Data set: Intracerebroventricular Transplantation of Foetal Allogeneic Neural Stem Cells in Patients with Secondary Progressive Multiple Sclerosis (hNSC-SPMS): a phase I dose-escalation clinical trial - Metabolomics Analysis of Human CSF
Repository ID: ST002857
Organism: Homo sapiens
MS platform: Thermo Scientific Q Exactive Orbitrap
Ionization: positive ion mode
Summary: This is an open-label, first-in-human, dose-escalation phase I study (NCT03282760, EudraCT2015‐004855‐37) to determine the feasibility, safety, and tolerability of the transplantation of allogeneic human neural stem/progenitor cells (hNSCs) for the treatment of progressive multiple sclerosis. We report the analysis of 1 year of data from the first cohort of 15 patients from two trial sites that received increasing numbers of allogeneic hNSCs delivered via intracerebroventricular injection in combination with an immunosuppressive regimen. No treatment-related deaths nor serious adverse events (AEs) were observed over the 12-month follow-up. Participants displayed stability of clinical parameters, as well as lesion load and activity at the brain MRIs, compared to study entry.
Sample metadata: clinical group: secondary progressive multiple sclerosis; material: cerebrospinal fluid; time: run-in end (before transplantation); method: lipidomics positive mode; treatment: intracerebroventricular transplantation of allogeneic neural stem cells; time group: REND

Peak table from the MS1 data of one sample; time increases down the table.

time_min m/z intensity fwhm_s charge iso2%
2.20 281.043 6.3e4 10 - -
2.20 259.190 5.4e4 5 - -
2.20 563.074 4.0e4 5 - -
2.20 251.200 3.4e4 80 - -
2.20 154.097 3.2e4 56 - -
2.20 192.159 2.4e4 8 - -
2.22 313.273 1.8e5 14 1 -
2.22 618.101 1.2e5 6 1 43
2.22 331.284 8.1e4 8 - -
2.22 404.993 4.5e4 49 - -
2.24 707.168 1.3e5 4 - -
2.24 667.177 3.8e4 8 - -
2.26 282.279 7.0e4 40 - -
2.28 269.211 4.3e4 84 - -
2.28 450.115 4.1e4 8 - -
2.30 360.323 1.6e5 8 - -
2.30 545.080 8.0e4 9 1 -
2.30 515.102 7.4e4 6 - -
2.30 522.204 7.2e4 8 - -
2.30 238.078 6.9e4 6 - -
2.30 321.315 6.5e4 6 - -
2.30 181.071 6.4e4 9 - -
2.30 239.076 5.5e4 6 - -
2.30 173.129 4.5e4 192 - -
2.30 526.094 3.9e4 6 - -
2.30 226.109 2.7e4 21 - -
2.30 396.394 2.5e4 5 - -
2.30 249.002 2.3e4 51 - -
2.30 185.129 2.3e4 79 - -
2.30 277.176 1.9e4 5 - -
2.32 478.280 1.9e4 10 - -
2.34 475.094 1.7e5 6 1 -
2.34 486.145 1.6e5 6 1 -
2.34 561.098 1.4e5 6 - -
2.34 419.315 1.3e5 9 1 -
2.34 605.178 1.2e5 6 - -
2.34 487.167 1.2e5 6 1 -
2.34 401.075 1.1e5 8 - -
2.34 326.964 1.0e5 6 - -
2.34 567.118 9.8e4 8 - -
2.34 627.161 8.7e4 8 - -
2.34 523.068 8.6e4 8 - -
2.34 606.179 8.0e4 8 - -
2.34 382.044 6.6e4 6 - -
2.34 449.097 6.1e4 8 - -
2.34 344.975 6.1e4 8 - -
2.34 475.185 5.6e4 5 - -
2.34 433.047 5.1e4 8 - -
2.34 589.099 4.7e4 5 - -
2.34 363.253 4.2e4 10 - -
2.34 433.065 4.0e4 5 - -
2.34 392.091 3.8e4 10 - -
2.34 250.178 3.8e4 36 - -
2.34 324.986 3.7e4 8 - -
2.34 342.017 3.2e4 6 - -
2.34 392.108 2.6e4 21 - -
2.37 642.209 1.8e5 9 1 35
2.37 690.140 1.5e5 13 - -
2.37 415.341 4.1e4 5 - -
2.37 313.144 2.8e4 35 - -
2.39 577.125 6.2e4 6 - -
2.41 776.231 1.8e5 5 1 -
2.43 171.113 2.2e4 75 - -
2.43 210.106 1.7e4 7 - -
2.43 427.068 1.7e4 16 - -
2.45 230.175 1.9e4 33 - -
2.47 310.310 1.4e5 12 1 -
2.47 381.297 5.5e4 9 - -
2.47 306.277 2.3e4 10 - -
2.47 146.118 1.8e4 38 - -
2.47 186.149 1.8e4 29 - -
2.47 335.125 1.6e4 25 - -
2.49 614.143 1.9e5 8 1 39
2.49 573.147 6.1e4 7 - -
2.49 596.224 3.9e4 25 - -
2.49 349.001 2.2e4 23 - -
2.49 468.390 2.1e4 43 - -
2.49 286.997 2.0e4 25 - -
2.49 523.134 1.9e4 7 - -
2.49 206.175 1.8e4 44 - -
2.49 496.421 1.7e4 10 - -
2.49 173.078 1.7e4 25 - -
2.52 447.347 1.4e5 9 1 -
2.52 469.329 4.0e4 8 - -
2.52 505.106 2.9e4 10 - -
2.54 635.129 1.6e5 5 1 36
2.54 595.137 1.6e5 8 - -
2.54 596.137 1.1e5 8 1 -
2.54 583.154 6.1e4 8 1 -
2.54 492.405 6.1e4 9 - -
2.54 495.270 5.9e4 12 1 -
2.54 190.050 3.8e4 10 - -
2.54 475.003 3.5e4 5 - -
2.54 425.363 1.8e4 5 - -
2.54 157.097 1.7e4 55 - -
2.54 170.165 1.5e4 21 - -
2.56 436.342 1.0e5 10 1 -
2.56 803.543 9.6e4 8 1 -
2.56 707.169 9.1e4 5 1 47
2.56 251.128 7.8e4 13 - -
